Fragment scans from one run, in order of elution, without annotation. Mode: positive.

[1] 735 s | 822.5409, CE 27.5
(86.0967, 7), (146.9821, 8), (184.0739, 100), (639.5341, 5), (822.5364, 4)

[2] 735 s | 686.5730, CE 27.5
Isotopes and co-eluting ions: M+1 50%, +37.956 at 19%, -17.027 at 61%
(91.9480, 69), (91.9533, 100), (166.9535, 39), (337.2747, 54)

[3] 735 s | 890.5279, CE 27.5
(71.0587, 5), (86.0966, 18), (91.9501, 12), (146.9821, 42), (167.9810, 7), (184.0737, 57), (216.8469, 4), (411.0625, 6), (591.3400, 5), (617.5451, 7), (625.5315, 5), (639.5353, 34), (763.5192, 12), (822.5370, 100), (832.5869, 6)

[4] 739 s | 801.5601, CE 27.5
(86.0967, 3), (184.0741, 100), (185.0775, 13)

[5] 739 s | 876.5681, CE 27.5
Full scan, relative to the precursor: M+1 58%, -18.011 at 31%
(64.0205, 9), (86.0967, 76), (91.9506, 74), (132.1436, 9), (146.9822, 100), (162.9566, 38), (179.0753, 9), (184.0740, 32), (229.9883, 10), (388.2474, 10), (603.5332, 20), (625.5183, 81), (749.5046, 36), (749.6288, 11), (759.5416, 12), (808.5787, 30)

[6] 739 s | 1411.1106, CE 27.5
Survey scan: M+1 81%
(146.9830, 52), (527.1326, 17), (538.6799, 20), (563.5436, 42), (709.5135, 100), (768.5884, 37), (937.6336, 16)

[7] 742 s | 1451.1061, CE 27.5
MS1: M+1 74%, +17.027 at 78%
(123.0212, 28), (146.9818, 59), (371.7780, 30), (444.3671, 35), (625.5137, 100), (848.5338, 30), (947.6028, 29)

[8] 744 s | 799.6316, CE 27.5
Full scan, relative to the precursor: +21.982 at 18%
(86.0968, 4), (91.9521, 5), (184.0739, 100), (185.0775, 24), (186.0784, 15)

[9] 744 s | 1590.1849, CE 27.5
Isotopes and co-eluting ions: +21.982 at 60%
(124.9998, 4), (184.0738, 100), (185.0770, 4), (230.8286, 2), (282.6875, 2), (1124.5551, 4), (1261.7427, 3), (1492.8867, 4), (1565.4550, 3)

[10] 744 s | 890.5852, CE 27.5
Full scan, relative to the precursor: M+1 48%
(71.0588, 5), (86.0967, 36), (91.9481, 22), (91.9547, 23), (93.9259, 5), (146.9821, 100), (184.0741, 70), (310.1771, 8), (383.3688, 7), (526.1293, 7), (595.5538, 8), (617.5533, 26), (639.5330, 98), (693.0291, 7), (763.5292, 42), (822.6030, 31)

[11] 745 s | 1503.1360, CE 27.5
(126.0554, 32), (138.0559, 17), (144.0668, 23), (146.9820, 40), (168.0673, 11), (186.0769, 52), (187.0811, 17), (204.0873, 100), (205.0903, 32), (206.0926, 17), (264.2692, 55), (265.2723, 31), (266.2769, 8), (282.2797, 8), (290.0899, 16), (366.1411, 8), (631.6214, 17), (655.5688, 14), (677.5507, 80), (801.5414, 32), (860.6150, 14), (1334.9991, 10)

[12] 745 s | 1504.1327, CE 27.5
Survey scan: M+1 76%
(121.1013, 15), (126.0554, 15), (146.9819, 69), (186.0767, 24), (204.0874, 48), (205.0898, 19), (264.2692, 21), (265.2738, 19), (361.2743, 37), (392.2952, 29), (655.5676, 26), (656.5711, 15), (677.5502, 77), (678.5560, 60), (682.1494, 14), (801.5334, 23), (802.5438, 20), (831.9614, 13), (841.0956, 14), (860.6152, 16), (861.6036, 20), (1197.8022, 100)

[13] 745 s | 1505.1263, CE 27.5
(133.0899, 6), (994.7202, 10), (1197.8000, 100), (1460.8973, 5)

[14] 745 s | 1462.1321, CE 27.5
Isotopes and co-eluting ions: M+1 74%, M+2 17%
(146.9821, 72), (186.7864, 64), (231.2077, 62), (597.8522, 61), (635.5350, 91), (756.8790, 65), (759.5246, 80), (760.5342, 100), (1272.8070, 96)

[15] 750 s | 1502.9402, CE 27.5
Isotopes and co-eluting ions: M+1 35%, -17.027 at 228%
(115.9471, 8), (126.0554, 18), (138.0553, 15), (144.0660, 16), (148.5750, 8), (148.9821, 9), (186.0771, 54), (187.0792, 9), (204.0873, 100), (205.0905, 24), (206.0919, 17), (212.1566, 8), (229.8151, 9), (264.2693, 55), (265.2723, 32), (290.0877, 11), (318.9138, 10), (677.5475, 15), (712.2598, 9), (898.5320, 11), (1036.0081, 11), (1256.9143, 10)

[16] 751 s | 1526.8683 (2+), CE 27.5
(248.1990, 6), (288.9177, 5), (301.4206, 6), (352.0625, 10), (356.0399, 5), (400.6965, 6), (402.7637, 6), (517.7515, 6), (708.8237, 7), (730.5643, 6), (1197.7960, 100), (1305.7836, 10), (1526.8820, 31), (2888.5610, 9)

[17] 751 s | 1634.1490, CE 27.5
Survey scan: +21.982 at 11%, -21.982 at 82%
(124.2945, 10), (136.9876, 10), (146.9822, 37), (184.0740, 100), (277.3820, 16), (363.0196, 16), (575.4785, 21), (579.7052, 16), (640.6360, 21), (663.6729, 17), (677.5502, 50), (678.5623, 36), (801.5407, 29)

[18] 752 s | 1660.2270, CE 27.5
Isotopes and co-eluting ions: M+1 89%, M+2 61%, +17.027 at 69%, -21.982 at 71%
(115.6469, 17), (146.9818, 80), (174.9726, 29), (250.4278, 33), (359.6832, 36), (379.9008, 35), (511.5860, 39), (623.9755, 38), (639.5371, 88), (677.5539, 100), (801.5430, 55), (822.6000, 68), (860.6177, 42), (1528.7413, 43)

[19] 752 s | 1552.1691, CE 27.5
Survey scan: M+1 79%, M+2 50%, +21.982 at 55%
(110.7585, 5), (130.9707, 6), (146.9813, 6), (155.4622, 6), (155.8031, 6), (184.0741, 100), (214.0970, 8), (269.9698, 7), (472.1149, 12), (518.8028, 10), (541.1353, 9), (571.1801, 10), (662.1017, 10), (806.6127, 9), (847.5900, 10), (1404.8829, 12)

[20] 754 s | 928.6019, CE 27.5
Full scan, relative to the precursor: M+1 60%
(86.0967, 32), (89.0603, 3), (91.9495, 7), (105.9269, 2), (146.9822, 69), (179.8901, 3), (514.4381, 3), (517.2707, 4), (543.6257, 3), (572.9012, 3), (655.5672, 14), (677.5504, 100), (801.5433, 38), (839.5978, 3), (860.6180, 20)

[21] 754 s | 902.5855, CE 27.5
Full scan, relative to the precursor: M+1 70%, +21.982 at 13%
(86.0967, 31), (91.9520, 44), (141.9347, 13), (146.9823, 78), (191.2147, 14), (291.9921, 15), (404.8279, 15), (480.2499, 14), (638.2024, 14), (651.5349, 100), (775.5233, 18)

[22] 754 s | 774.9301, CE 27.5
(86.0968, 3), (91.0063, 2), (91.9536, 8), (120.9667, 10), (121.1017, 3), (164.0084, 11), (167.1334, 2), (184.0741, 100), (185.0781, 12), (186.0784, 5), (307.7620, 3), (352.0634, 8), (397.6682, 2), (410.7948, 2), (463.2190, 4), (508.2088, 3), (542.7530, 3), (633.5223, 9), (731.4948, 4)

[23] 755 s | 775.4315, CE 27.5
(55.9123, 7), (65.9165, 8), (86.0967, 10), (89.0157, 9), (89.9267, 9), (91.9539, 29), (117.0578, 8), (120.9668, 17), (145.9979, 10), (157.1193, 9), (164.0091, 29), (184.0741, 100), (185.0774, 15), (203.8524, 8), (232.9821, 9), (352.0627, 27), (357.3908, 10), (393.3622, 8), (634.5234, 12), (732.5093, 15)

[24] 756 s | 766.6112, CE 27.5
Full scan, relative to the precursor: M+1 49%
(86.0967, 3), (184.0741, 100)

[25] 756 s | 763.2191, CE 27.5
(86.0966, 4), (184.0740, 100), (185.0775, 6)

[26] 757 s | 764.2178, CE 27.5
(86.0967, 4), (184.0740, 100), (185.0775, 16), (186.0784, 3)

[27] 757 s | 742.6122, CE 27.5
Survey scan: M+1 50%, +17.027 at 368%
(57.0703, 3), (71.0860, 4), (85.1016, 3), (86.0968, 5), (91.9487, 4), (91.9536, 4), (98.0085, 3), (146.9824, 4), (184.0740, 100), (189.8198, 3), (209.1924, 3), (299.0623, 4), (501.4828, 3), (562.4980, 3), (728.1422, 4)

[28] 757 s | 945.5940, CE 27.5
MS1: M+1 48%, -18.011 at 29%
(78.9733, 21), (91.9499, 100), (102.0581, 24), (146.9824, 53), (379.1189, 27), (404.3313, 29), (417.4928, 25), (642.4304, 25), (677.5406, 29)

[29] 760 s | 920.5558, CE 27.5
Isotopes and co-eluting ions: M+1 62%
(86.0965, 25), (91.9478, 46), (91.9542, 50), (146.9819, 100), (273.2635, 23), (422.4259, 20), (561.0836, 23), (601.5184, 42), (725.5154, 24), (784.5836, 31), (896.0550, 24)

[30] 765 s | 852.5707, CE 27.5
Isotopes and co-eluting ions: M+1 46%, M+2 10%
(71.0732, 2), (86.0967, 27), (91.9514, 16), (106.9880, 2), (146.9822, 100), (184.0740, 27), (185.0777, 4), (188.0090, 2), (469.2710, 3), (579.5367, 27), (601.5184, 56), (725.5115, 30), (784.5854, 28)

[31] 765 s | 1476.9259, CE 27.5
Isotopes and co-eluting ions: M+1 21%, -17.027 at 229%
(126.0553, 19), (138.0558, 21), (144.0663, 28), (145.0703, 8), (148.9759, 8), (186.0767, 53), (187.0800, 11), (204.0874, 100), (204.7766, 8), (205.0903, 22), (206.0928, 9), (264.2693, 50), (265.2726, 35), (290.0874, 11), (427.6972, 8), (504.1682, 7), (511.1437, 8), (606.6066, 10)

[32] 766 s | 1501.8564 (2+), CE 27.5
(213.6636, 9), (281.4533, 7), (321.5411, 10), (352.0652, 10), (1171.7887, 39), (1172.7958, 100), (1268.6160, 11), (1501.8586, 29), (1590.2736, 16), (2550.1006, 13)

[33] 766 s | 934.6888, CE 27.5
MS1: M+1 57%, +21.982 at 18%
(72.0850, 8), (86.0969, 9), (91.9514, 30), (219.1752, 24), (232.8471, 8), (346.4272, 10), (387.8935, 9), (575.5060, 100), (640.0458, 9), (656.9267, 11), (725.4995, 9), (725.8347, 9), (798.5348, 15), (871.4621, 11), (896.1391, 12)

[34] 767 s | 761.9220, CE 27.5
(86.0967, 4), (184.0741, 100), (185.0775, 8), (186.0785, 2)

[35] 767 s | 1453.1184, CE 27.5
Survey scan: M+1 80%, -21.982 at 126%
(146.9824, 100), (262.0843, 37), (381.7854, 37), (677.5456, 90), (714.8907, 43), (750.2062, 40)

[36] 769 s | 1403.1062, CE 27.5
(146.9823, 100), (164.9926, 2), (188.0097, 2), (467.2533, 2), (579.5392, 18), (601.4301, 2), (601.5192, 33), (605.5526, 20), (627.5345, 46), (725.5117, 24), (751.5271, 26), (784.5878, 23), (810.6026, 22)

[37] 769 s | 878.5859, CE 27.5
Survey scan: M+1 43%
(86.0967, 30), (91.9507, 4), (95.0862, 3), (146.9823, 100), (467.2524, 3), (605.5528, 27), (627.5349, 71), (751.5269, 37), (810.6018, 29)

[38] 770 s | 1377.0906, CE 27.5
(124.8486, 9), (146.9821, 100), (314.3146, 8), (357.0364, 11), (399.2964, 11), (514.3290, 10), (579.5373, 20), (601.5154, 71), (703.2813, 11), (725.5068, 33), (746.1196, 10), (752.3835, 11), (784.5827, 46)

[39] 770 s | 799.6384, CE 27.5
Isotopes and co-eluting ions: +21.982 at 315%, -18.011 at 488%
(86.0967, 3), (91.9530, 5), (167.9804, 2), (184.0739, 100), (185.0782, 12), (186.0788, 4)

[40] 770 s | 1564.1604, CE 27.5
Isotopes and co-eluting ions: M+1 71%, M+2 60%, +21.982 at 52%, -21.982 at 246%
(118.8047, 8), (146.9815, 59), (147.3257, 9), (170.8956, 9), (184.0741, 84), (185.0761, 13), (198.2641, 10), (251.5810, 13), (269.1638, 11), (301.4015, 13), (343.5032, 11), (556.0538, 18), (605.5508, 31), (627.5366, 100), (751.4101, 18), (751.5218, 74), (810.5984, 73), (973.8346, 15), (974.7012, 16), (995.7375, 17), (1079.6469, 22), (1541.3219, 20)

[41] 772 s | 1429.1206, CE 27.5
(146.9822, 100), (188.0095, 2), (467.2552, 5), (605.5526, 37), (627.5345, 92), (751.5270, 55), (810.6017, 45)

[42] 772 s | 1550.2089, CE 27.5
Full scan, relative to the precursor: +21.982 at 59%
(125.0002, 2), (184.0740, 100), (762.6031, 3), (788.6183, 3)

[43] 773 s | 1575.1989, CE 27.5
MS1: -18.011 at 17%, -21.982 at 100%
(124.9999, 3), (146.9824, 13), (184.0739, 100), (185.0774, 4), (198.0883, 3), (210.2235, 2), (280.4335, 2), (461.8204, 3), (627.5344, 6), (628.5455, 4), (785.5903, 3), (810.5944, 4), (811.6110, 4)

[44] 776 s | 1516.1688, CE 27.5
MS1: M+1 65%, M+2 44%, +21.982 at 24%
(125.0006, 4), (127.4148, 3), (127.8299, 3), (131.0618, 3), (139.6348, 3), (139.6575, 2), (184.0739, 100), (185.0772, 6), (253.8529, 3), (268.6902, 3), (341.5079, 3), (650.0638, 3), (942.3860, 4), (1292.2927, 4), (1364.1796, 3)

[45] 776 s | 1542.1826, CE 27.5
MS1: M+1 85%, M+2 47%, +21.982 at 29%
(125.0002, 3), (184.0739, 100), (788.6085, 3)

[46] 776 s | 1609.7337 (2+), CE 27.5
(240.9502, 3), (256.0701, 3), (306.9911, 3), (320.1778, 3), (485.6640, 4), (598.2964, 4), (605.5507, 21), (627.5347, 65), (628.5405, 14), (650.5878, 60), (651.5935, 15), (751.5255, 58), (752.5312, 13), (774.5806, 58), (775.5855, 15), (810.5990, 100), (811.6072, 28), (833.6563, 39), (834.6517, 11), (1413.9264, 4)

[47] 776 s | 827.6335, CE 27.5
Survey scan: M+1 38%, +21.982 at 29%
(86.0968, 10), (91.9487, 2), (162.9561, 16), (184.0740, 100), (185.0775, 11), (768.4999, 3)

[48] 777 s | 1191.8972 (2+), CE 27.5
(579.5397, 21), (601.5250, 39), (602.5247, 18), (605.5538, 29), (627.5331, 84), (628.5387, 37), (699.7153, 11), (725.5126, 30), (751.5264, 75), (752.5319, 27), (784.5858, 62), (810.5991, 100), (811.6074, 35)

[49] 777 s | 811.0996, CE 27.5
(86.0967, 25), (91.9512, 6), (95.0858, 3), (146.9822, 68), (184.0739, 100), (467.2549, 2), (605.5521, 11), (606.5532, 3), (627.5342, 23), (628.5367, 5), (751.5255, 5)

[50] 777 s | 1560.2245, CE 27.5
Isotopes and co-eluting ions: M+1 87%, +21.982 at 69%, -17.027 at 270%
(118.6626, 3), (141.2522, 3), (146.9818, 9), (159.2594, 3), (160.4751, 4), (174.7174, 3), (184.0739, 100), (256.8137, 4), (437.2838, 5), (548.7358, 5), (624.6400, 7)

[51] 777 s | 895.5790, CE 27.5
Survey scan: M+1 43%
(63.0675, 9), (86.0966, 41), (91.9508, 61), (114.8486, 13), (146.9820, 100), (176.8660, 12), (226.0215, 13), (227.9057, 14), (241.1779, 13), (270.7510, 14), (427.9454, 16), (479.6862, 17), (605.5519, 26), (623.9678, 15), (627.5331, 87), (694.8502, 16), (751.5231, 45), (810.5977, 32)

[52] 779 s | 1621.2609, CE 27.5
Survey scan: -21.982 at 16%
(146.9823, 22), (198.0893, 4), (605.5508, 11), (627.5349, 30), (650.5872, 100), (651.5947, 3), (751.5259, 18), (774.5794, 59), (810.6029, 21), (833.6520, 20)

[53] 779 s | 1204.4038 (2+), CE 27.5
(198.0898, 4), (467.2552, 4), (506.3630, 2), (605.5521, 31), (606.5557, 11), (627.4279, 2), (627.5345, 100), (628.5379, 32), (751.5273, 74), (752.5290, 27), (779.4894, 2), (810.6003, 96), (811.6054, 32), (811.7582, 2), (812.5997, 3)

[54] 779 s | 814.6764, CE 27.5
(86.0967, 4), (184.0740, 100), (185.0776, 8), (186.0784, 6)

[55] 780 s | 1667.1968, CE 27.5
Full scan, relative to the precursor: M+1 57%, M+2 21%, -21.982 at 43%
(121.9181, 4), (125.3699, 3), (138.9278, 4), (139.8201, 4), (144.5560, 3), (146.9821, 78), (182.0222, 5), (198.0895, 10), (378.4678, 6), (404.9590, 6), (605.5497, 36), (606.5612, 11), (627.5336, 100), (628.5367, 57), (650.5887, 17), (687.7740, 7), (751.5270, 72), (752.5314, 38), (810.5983, 70), (811.6050, 42), (814.9524, 8), (833.6537, 8)

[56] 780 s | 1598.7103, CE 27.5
(146.9823, 63), (184.0739, 21), (198.0898, 7), (467.2544, 4), (605.5526, 34), (606.5527, 3), (627.5343, 100), (628.5397, 9), (751.5274, 60), (752.5302, 6), (810.6006, 61), (811.6020, 7)

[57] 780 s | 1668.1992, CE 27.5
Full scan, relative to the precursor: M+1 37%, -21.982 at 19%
(146.9822, 100), (605.5519, 18), (606.5572, 19), (627.5370, 64), (628.5397, 62), (629.5389, 14), (650.5890, 26), (651.5914, 14), (751.5266, 47), (752.5262, 42), (753.5383, 15), (774.5836, 28), (775.5831, 12), (810.6001, 49), (811.6053, 68), (812.5995, 20), (833.6667, 10), (966.0707, 12), (987.8885, 11), (1138.3542, 10), (1232.9404, 12), (1442.4847, 12)

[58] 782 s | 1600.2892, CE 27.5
(124.9996, 3), (146.9822, 32), (184.0739, 100), (185.0775, 5), (198.0897, 4), (605.5505, 7), (606.5570, 8), (607.5567, 2), (627.5349, 19), (628.5383, 26), (629.5405, 9), (751.5249, 11), (752.5317, 16), (753.5331, 7), (810.6025, 10), (811.6027, 17), (812.6090, 9)

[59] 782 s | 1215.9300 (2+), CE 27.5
(467.2560, 4), (474.0621, 3), (605.5510, 21), (606.5522, 6), (627.5339, 57), (628.5372, 24), (650.4785, 5), (650.5870, 100), (651.5906, 34), (751.5275, 49), (752.5339, 20), (774.5804, 66), (775.5850, 28), (776.5908, 4), (810.6017, 67), (811.6028, 30), (819.9542, 3), (833.6542, 32), (834.6544, 12), (953.0337, 3), (1766.0588, 3), (1806.9629, 3)

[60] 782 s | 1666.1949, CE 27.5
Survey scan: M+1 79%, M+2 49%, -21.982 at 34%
(118.4151, 4), (146.9823, 42), (211.7383, 5), (263.5560, 5), (386.0090, 6), (605.5513, 32), (627.5341, 100), (650.5865, 15), (651.6025, 9), (751.5274, 55), (810.6010, 94), (811.6132, 8), (1346.4666, 8)

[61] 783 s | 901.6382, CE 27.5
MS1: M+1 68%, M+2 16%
(86.0638, 3), (86.0967, 20), (91.9480, 3), (91.9534, 5), (146.9821, 12), (650.5871, 100), (774.5792, 45), (833.6553, 13)

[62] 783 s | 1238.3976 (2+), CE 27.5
(173.2287, 3), (194.8521, 3), (230.3245, 4), (262.3025, 4), (295.0565, 4), (316.5988, 4), (439.8437, 4), (605.5540, 17), (606.5607, 7), (627.5336, 67), (628.5314, 19), (650.5895, 12), (699.9343, 5), (751.5273, 59), (752.5358, 16), (774.5735, 11), (785.4186, 6), (810.6013, 100), (811.6041, 29)

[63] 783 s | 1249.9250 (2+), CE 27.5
(196.9146, 5), (235.4019, 6), (605.5546, 23), (627.5350, 75), (628.5388, 25), (650.5858, 96), (651.5922, 27), (751.5265, 75), (752.5316, 19), (774.5795, 81), (775.5854, 26), (810.6016, 100), (811.6098, 32), (833.6537, 38), (834.6551, 17), (869.7742, 8), (926.9904, 7), (1083.3789, 7), (1567.3181, 8), (1893.8306, 9)

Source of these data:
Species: Mus musculus
Mass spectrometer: Thermo Q Exactive Orbitrap
Study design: Mice on different diets (control, high-fat diet, linoleic acid-enriched diet) were treated with dimethyl fumarate or vehicle in an EAE model of multiple sclerosis. Plasma lipidomics tests how diet changes the response to dimethyl fumarate.
Treatment: vehicle
Material: blood plasma
Medium: high-fat diet
Sample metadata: diet: HFD; chromatography: Reversed phase; Thermo Acclaim C30 (150 x 2.1mm,3um)
Study: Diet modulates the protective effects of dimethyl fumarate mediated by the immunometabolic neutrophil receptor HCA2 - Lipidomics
